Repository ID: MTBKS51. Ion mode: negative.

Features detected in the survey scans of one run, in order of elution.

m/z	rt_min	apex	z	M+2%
1056.300	3.48	4.1e0	-	-
551.170	3.49	3.6e1	-	-
160.036	3.49	3.1e1	-	-
267.086	3.50	4.1e1	-	-
784.123	3.50	2.7e1	-	-
173.869	3.51	1.1e1	-	-
118.992	3.51	4.1e0	-	-
487.013	3.53	8.1e0	-	-
138.053	3.53	7.1e0	-	-
1217.389	3.53	4.8e0	-	-
591.003	3.54	1.0e1	-	-
134.985	3.55	1.2e1	-	-
135.045	3.55	6.8e0	-	-
611.132	3.56	6.1e0	-	-
432.054	3.58	1.1e1	-	-
455.086	3.59	3.4e1	-	-
592.999	3.59	5.1e0	-	-
351.108	3.60	2.7e1	-	-
102.946	3.60	2.0e1	-	-
901.233	3.60	1.9e1	-	-
609.147	3.60	1.1e1	-	-
178.981	3.61	7.1e0	-	-
537.113	3.62	1.7e1	-	-
112.978	3.64	9.1e0	-	-
103.918	3.65	1.1e1	-	-
494.089	3.66	2.2e1	-	-
102.950	3.67	1.4e1	-	-
116.926	3.68	2.9e1	-	-
247.055	3.70	4.0e1	-	-
511.081	3.70	2.0e1	-	-
174.879	3.70	6.1e0	-	-
355.097	3.71	1.9e1	-	-
178.975	3.72	8.1e0	-	-
449.022	3.72	8.1e0	-	-
841.122	3.75	4.1e1	-	-
807.176	3.75	3.0e1	-	-
763.159	3.75	3.0e1	-	-
229.012	3.75	9.1e0	-	-
101.021	3.76	1.8e1	-	-
102.946	3.77	1.8e1	-	-
145.928	3.78	7.1e0	-	-
117.928	3.79	4.1e0	-	-
514.155	3.80	3.8e1	-	-
548.967	3.80	1.8e1	-	-
115.921	3.80	1.1e1	-	-
112.983	3.81	8.1e0	-	-
913.104	3.81	8.1e0	-	-
206.969	3.82	8.1e0	-	-
116.925	3.83	3.8e1	-	-
857.293	3.83	1.8e1	-	-
455.085	3.83	1.7e1	-	-
222.058	3.84	2.0e1	-	-
827.130	3.84	2.0e1	1	-
193.041	3.84	1.8e1	-	-
441.025	3.84	1.0e1	-	-
519.065	3.84	9.9e0	-	-
923.092	3.85	2.2e1	-	-
355.096	3.85	1.5e1	-	-
583.956	3.86	6.1e0	-	-
439.027	3.86	2.5e1	-	-
581.173	3.87	4.1e1	-	-
103.918	3.87	1.3e1	-	-
433.193	3.88	2.1e1	-	-
102.946	3.89	1.6e1	-	-
206.972	3.89	1.3e1	-	-
537.185	3.90	2.5e1	-	-
762.037	3.91	3.4e1	-	-
577.969	3.92	3.3e1	-	-
793.062	3.92	1.1e1	-	-
1000.167	3.93	3.6e1	-	-
713.096	3.93	3.3e1	-	-
862.139	3.93	2.5e1	-	-
652.103	3.93	2.4e1	-	-
534.973	3.93	2.1e1	-	-
885.124	3.93	1.1e1	-	-
501.118	3.94	3.6e1	-	-
661.107	3.94	2.5e1	-	-
537.028	3.94	1.6e1	-	-
372.044	3.94	1.1e1	-	-
739.195	3.97	1.5e1	-	-
537.969	3.97	1.0e1	-	-
593.137	3.97	6.1e0	-	-
577.155	3.98	3.6e1	-	-
509.956	3.99	2.4e1	-	-
473.081	3.99	1.6e1	-	-
206.971	3.99	1.3e1	-	-
102.944	3.99	1.0e1	-	-
769.198	4.00	2.7e1	-	-
102.947	4.01	1.1e1	-	-
843.280	4.03	1.2e1	-	-
649.250	4.03	8.1e0	-	-
879.307	4.04	3.3e1	-	-
992.340	4.04	3.1e1	-	-
505.162	4.05	3.9e1	-	-
102.949	4.05	2.4e1	-	-
591.136	4.05	7.1e0	-	-
717.247	4.06	2.2e1	-	-
146.939	4.06	9.1e0	-	-
448.038	4.06	5.4e0	-	-
162.982	4.08	1.5e1	-	-
193.051	4.08	3.9e1	-	-
681.248	4.09	1.8e1	-	-
103.917	4.09	1.3e1	-	-
756.178	4.10	3.3e1	-	-
709.170	4.13	8.1e0	-	-
422.063	4.14	4.4e0	-	-
436.008	4.14	1.0e1	-	-
483.022	4.14	5.1e0	-	-
433.200	4.15	3.5e1	-	-
431.190	4.15	2.1e1	-	-
567.123	4.15	1.4e1	-	-
134.982	4.15	1.1e1	-	-
973.314	4.15	1.0e1	-	-
149.056	4.15	9.1e0	-	-
325.088	4.15	5.1e0	-	-
134.864	4.16	5.1e0	-	-
939.276	4.16	4.1e0	-	-
353.102	4.17	2.6e1	-	-
657.142	4.17	1.3e1	-	-
594.097	4.17	1.1e1	-	-
117.925	4.17	6.1e0	-	-
112.982	4.17	5.3e0	-	-
145.934	4.17	5.1e0	-	-
423.019	4.18	5.1e0	-	-
729.215	4.19	1.5e1	-	-
102.945	4.19	1.4e1	-	-
178.970	4.19	1.1e1	-	-
660.121	4.19	9.1e0	-	-
207.025	4.19	8.1e0	-	-
133.009	4.19	1.7e1	-	-
114.997	4.19	8.1e0	-	-
149.019	4.20	1.9e1	-	-
103.922	4.20	1.1e1	-	-
115.917	4.20	8.1e0	-	-
566.082	4.21	1.2e1	-	-
173.865	4.22	4.9e0	-	-
134.985	4.23	1.0e1	-	-
401.175	4.24	3.6e1	-	-
183.011	4.24	1.7e1	-	-
489.155	4.24	1.2e1	-	-
813.298	4.24	1.0e1	-	-
811.285	4.24	5.1e0	-	-
492.091	4.25	1.9e1	-	-
492.097	4.25	1.3e1	-	-
662.192	4.26	3.4e1	-	-
694.079	4.26	2.4e1	-	-
1187.290	4.26	2.1e1	-	-
193.046	4.26	1.3e1	-	-
607.101	4.27	9.1e0	-	-
915.270	4.28	3.2e1	-	-
799.272	4.28	6.1e0	-	-
335.035	4.29	2.4e1	-	-
561.073	4.29	2.3e1	-	-
161.044	4.30	2.4e1	-	-
101.021	4.30	2.3e1	-	-
101.024	4.30	2.7e1	-	-
223.055	4.32	7.1e0	-	-
267.082	4.33	4.1e1	-	-
146.938	4.33	1.2e1	-	-
518.161	4.34	3.6e1	-	-
134.986	4.34	1.8e1	-	-
777.240	4.35	2.7e1	-	-
149.055	4.35	6.1e0	-	-
967.277	4.35	3.0e0	-	-
944.321	4.36	2.2e1	-	-
103.918	4.36	1.2e1	-	-
764.271	4.36	6.1e0	-	-
125.869	4.37	4.8e0	-	-
763.284	4.38	7.1e0	-	-
480.091	4.39	4.0e1	-	-
134.864	4.39	6.1e0	-	-
135.893	4.39	4.1e0	-	-
161.041	4.40	1.0e1	-	-
698.185	4.40	9.1e0	-	-
174.868	4.40	7.1e0	-	-
101.020	4.40	6.1e0	-	-
612.181	4.41	5.1e0	-	-
173.866	4.42	6.8e0	-	-
510.185	4.43	2.6e1	-	-
777.241	4.43	2.5e1	-	-
306.079	4.43	9.1e0	-	-
419.123	4.44	2.2e1	-	-
162.979	4.44	1.1e1	-	-
828.285	4.47	3.3e1	-	-
206.969	4.47	1.6e1	-	-
631.241	4.47	1.2e1	-	-
883.208	4.47	8.1e0	-	-
100.932	4.47	7.0e0	-	-
811.289	4.47	1.3e1	-	-
102.947	4.48	2.1e1	-	-
134.981	4.49	9.5e0	-	-
146.941	4.49	8.1e0	-	-
115.918	4.51	1.0e1	-	-
146.935	4.51	7.0e0	-	-
529.973	4.52	3.0e1	-	-
532.979	4.52	2.0e1	-	-
385.142	4.52	3.2e1	-	-
525.034	4.52	2.6e1	-	-
152.893	4.53	1.9e1	-	-
184.856	4.53	6.1e0	-	-
